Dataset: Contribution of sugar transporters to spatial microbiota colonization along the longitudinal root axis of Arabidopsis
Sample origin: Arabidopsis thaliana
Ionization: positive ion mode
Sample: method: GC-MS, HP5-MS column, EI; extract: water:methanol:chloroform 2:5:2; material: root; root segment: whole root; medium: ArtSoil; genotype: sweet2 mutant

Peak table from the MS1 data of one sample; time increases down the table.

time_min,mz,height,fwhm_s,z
16.26,401.0,2.2e3,2,-
16.27,358.1,3.0e3,2,-
16.27,232.1,3.5e3,2,-
16.29,131.0,1.2e4,5,-
16.36,117.0,4.8e3,2,-
16.36,132.0,2.9e3,2,-
16.36,327.2,4.2e3,2,-
16.43,103.0,6.1e3,3,1
16.43,157.0,2.9e3,2,-
16.44,217.1,8.3e3,2,1
16.44,262.1,2.4e3,2,-
16.44,229.0,2.0e3,2,-
16.44,83.0,1.8e3,2,-
16.44,327.3,1.2e4,2,1
16.44,205.1,1.1e4,2,1
16.44,129.0,2.8e3,3,-
16.44,89.0,1.9e3,2,-
16.44,97.0,2.2e3,2,-
16.47,357.0,1.8e3,3,1
16.48,290.1,4.2e3,2,-
16.50,316.1,2.8e3,2,1
16.59,126.0,5.2e3,3,-
16.59,155.1,2.9e3,2,-
16.59,247.1,1.7e3,2,-
16.59,157.1,6.9e3,2,1
16.59,97.1,2.5e3,2,-
16.59,111.0,2.0e3,2,-
16.60,139.1,3.5e3,2,1
16.60,204.0,2.4e3,3,-
16.60,83.1,2.2e3,2,-
16.60,229.0,2.4e3,2,-
16.64,319.1,8.2e3,2,1
16.64,205.0,5.4e3,4,1
16.68,221.0,3.1e3,2,1
16.69,229.1,3.6e3,2,-
16.69,83.0,2.8e3,3,-
16.70,157.1,1.0e4,3,1
16.70,126.1,6.6e3,3,-
16.70,139.1,5.0e3,2,-
16.70,155.0,4.5e3,2,-
16.70,97.1,4.3e3,3,-
16.70,111.1,3.0e3,2,-
16.70,247.1,2.0e3,2,1
16.70,156.0,1.9e3,3,-
16.70,231.1,1.8e3,3,-
16.75,218.0,1.9e3,4,-
16.78,221.0,1.8e3,3,-
16.86,157.1,8.9e3,2,1
16.86,97.1,6.4e3,3,-
16.86,83.1,5.8e3,2,-
16.86,93.1,5.1e3,2,-
16.86,139.1,3.8e3,2,-
16.86,179.1,2.8e3,2,-
16.86,409.2,2.5e3,1,1
16.86,187.1,2.0e3,2,-
16.86,67.0,1.3e4,2,-
16.86,81.1,1.3e4,2,-
16.86,129.0,1.1e4,6,-
16.86,262.2,1.1e4,1,1
16.86,95.1,1.0e4,2,-
16.86,96.1,7.8e3,2,-
16.86,109.0,7.4e3,2,-
16.86,145.0,7.2e3,6,-
16.86,150.1,7.2e3,2,-
16.86,82.1,6.9e3,2,-
16.86,135.1,6.6e3,2,-
16.86,178.1,6.1e3,1,-
16.86,94.1,5.6e3,1,-
16.86,121.1,5.4e3,2,-
16.86,80.0,5.4e3,2,-
16.86,68.0,5.0e3,2,-
16.86,110.1,4.9e3,2,-
16.86,136.1,4.6e3,2,-
16.86,220.2,4.4e3,1,-
16.86,123.1,4.3e3,2,-
16.86,155.0,4.3e3,2,-
16.86,107.1,4.2e3,2,-
16.86,164.1,4.1e3,1,-
16.86,229.1,4.0e3,2,-
16.86,108.0,3.8e3,2,-
16.86,122.0,3.3e3,2,-
16.86,111.1,3.3e3,2,-
16.86,124.1,3.1e3,1,-
16.86,163.1,2.4e3,2,-
16.86,138.1,2.3e3,2,-
16.86,201.1,2.3e3,2,-
16.86,169.0,2.1e3,5,-
16.86,143.0,1.9e3,6,-
16.87,137.0,2.8e3,1,-
16.87,151.0,2.4e3,2,-
16.87,61.0,2.0e3,6,-
16.87,177.1,1.9e3,2,-
16.89,117.0,1.4e4,6,1
16.89,132.0,4.0e3,6,-
16.89,84.0,3.7e3,3,-
16.89,199.1,3.2e3,3,-
16.89,222.2,2.8e3,2,-
16.89,185.1,2.4e3,3,-
16.89,146.0,2.2e3,4,-
16.89,180.1,1.8e3,2,-
16.89,339.3,1.5e4,2,1
16.89,98.0,3.3e3,2,-
16.89,264.2,2.6e3,2,-
16.90,257.1,1.9e3,3,-
16.90,130.0,2.7e3,8,-
16.91,314.3,1.5e4,2,1
16.91,160.0,2.5e3,2,-
16.91,150.0,3.0e3,2,-
16.91,243.0,2.3e3,4,-
16.92,95.1,1.1e4,2,-
16.92,93.1,9.1e3,2,-
16.92,108.1,7.5e3,2,-
16.92,80.0,6.4e3,2,-
16.92,91.0,5.8e3,2,-
16.92,121.1,5.3e3,2,-
16.92,94.1,5.2e3,2,-
16.92,136.1,3.2e3,2,-
16.92,163.1,2.7e3,2,-
16.92,106.0,2.3e3,2,-
16.92,92.0,2.1e3,2,-
16.92,335.2,6.5e3,1,-
16.92,107.1,6.0e3,2,-
16.92,135.1,5.5e3,2,-
16.92,105.0,4.0e3,2,-
16.92,119.0,3.6e3,2,-
16.92,122.1,3.6e3,2,-
16.92,173.1,3.0e3,2,-
16.92,156.0,2.4e3,2,-
16.92,227.0,1.9e3,2,-
16.92,116.0,2.3e3,6,-
16.92,299.0,2.2e3,3,-
16.92,357.1,2.8e3,2,1
16.93,101.0,3.0e3,3,-
16.94,339.2,9.5e3,2,-
16.96,277.1,1.9e3,2,-
16.97,217.1,1.2e4,2,-
16.97,103.0,6.0e3,3,-
16.97,262.1,4.1e3,2,1
16.97,393.1,3.2e3,2,-
16.97,189.0,3.0e3,2,-
16.97,336.1,2.6e3,2,-
16.97,365.1,2.5e3,2,1
16.97,221.0,2.4e3,3,-
16.97,202.1,1.8e3,2,-
16.97,364.2,4.3e3,2,-
16.97,394.1,3.6e3,2,-
16.97,305.1,3.1e3,2,-
16.97,395.2,2.0e3,2,-
16.99,372.2,4.3e3,2,1
17.05,219.1,2.7e3,2,-
17.05,140.1,2.4e3,2,-
17.05,67.1,1.6e4,2,-
17.05,84.1,1.3e4,2,-
17.05,72.1,1.3e4,2,-
17.05,85.1,1.1e4,2,-
17.05,61.0,1.1e4,2,1
17.05,105.0,1.1e4,2,-
17.05,327.2,9.9e3,2,1
17.05,89.0,9.9e3,2,-
17.05,99.0,9.1e3,2,-
17.05,70.1,9.0e3,2,-
17.05,112.1,8.5e3,2,-
17.05,135.1,7.4e3,2,1
17.05,173.1,7.0e3,2,-
17.05,93.1,6.3e3,2,-
17.05,213.1,6.2e3,2,1
17.05,121.0,6.1e3,2,-
17.05,115.0,5.6e3,2,-
17.05,125.1,5.6e3,2,-
17.05,82.1,5.4e3,2,-
17.05,107.0,5.4e3,2,-
17.05,101.0,5.0e3,2,-
17.05,126.0,4.4e3,3,-
17.05,123.1,4.4e3,2,-
17.05,91.0,4.2e3,2,-
17.05,87.0,4.0e3,2,-
17.05,86.0,3.8e3,2,-
17.05,139.1,3.0e3,2,-
17.05,110.1,2.9e3,2,-
17.05,312.2,2.5e3,2,-
17.05,224.1,2.0e3,2,-
17.05,163.1,1.9e3,2,-
17.05,114.0,1.8e3,2,-
17.05,124.0,1.8e3,2,-
17.05,266.2,1.7e3,2,-
17.06,171.1,1.5e4,2,1
17.06,271.2,1.4e4,2,1
17.06,109.1,1.1e4,2,-
17.06,241.1,1.1e4,2,-
17.06,215.1,1.1e4,2,1
17.06,188.1,9.8e3,2,-
17.06,229.1,7.5e3,2,-
17.06,311.2,6.8e3,2,-
17.06,199.1,6.5e3,2,-
17.06,96.1,6.1e3,2,-
17.06,157.1,6.1e3,2,-
17.06,355.3,6.0e3,2,-
17.06,174.1,5.7e3,2,-
17.06,154.1,5.6e3,2,-
17.06,285.2,5.4e3,2,-
